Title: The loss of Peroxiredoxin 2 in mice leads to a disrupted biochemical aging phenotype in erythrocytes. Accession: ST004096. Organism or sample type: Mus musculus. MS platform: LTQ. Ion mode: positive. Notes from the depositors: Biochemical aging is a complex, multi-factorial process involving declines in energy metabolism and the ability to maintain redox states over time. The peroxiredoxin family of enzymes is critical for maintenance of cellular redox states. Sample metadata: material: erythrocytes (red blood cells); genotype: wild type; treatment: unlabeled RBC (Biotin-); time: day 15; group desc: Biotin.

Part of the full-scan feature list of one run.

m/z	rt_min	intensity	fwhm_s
336.9	0.12	1.1e4	2
411.8	0.14	1.0e4	5
394.5	0.26	6.7e4	5
411.6	0.29	1.5e4	13
410.9	0.30	1.0e4	8
410.9	0.36	1.5e4	3
411.3	0.41	1.4e4	11
394.4	0.51	4.4e4	5
278.3	0.52	1.2e4	3
119.0	0.53	7.8e4	3
121.0	0.53	4.4e4	4
138.1	0.53	2.4e4	4
179.0	0.53	2.3e4	6
162.1	0.53	1.3e4	3
218.1	0.53	1.0e4	4
167.0	0.54	7.8e4	5
165.0	0.54	5.9e4	4
166.1	0.54	5.7e4	4
150.2	0.54	4.6e4	4
139.0	0.54	4.5e4	4
149.0	0.54	4.1e4	4
299.2	0.54	1.5e4	6
271.1	0.54	1.1e4	5
124.0	0.55	4.9e4	4
234.1	0.55	4.2e4	4
120.1	0.55	2.0e4	3
164.2	0.56	2.9e4	4
104.3	0.56	1.1e4	5
134.2	0.56	1.8e4	4
222.1	0.58	9.8e3	5
239.1	0.58	1.9e4	7
273.0	0.58	1.3e4	3
305.1	0.58	9.8e3	2
372.9	0.58	9.8e3	3
698.1	0.59	1.6e4	3
289.0	0.59	1.5e4	3
356.8	0.60	1.2e4	2
298.2	0.60	6.4e4	7
245.0	0.60	3.9e4	5
312.9	0.60	3.0e4	7
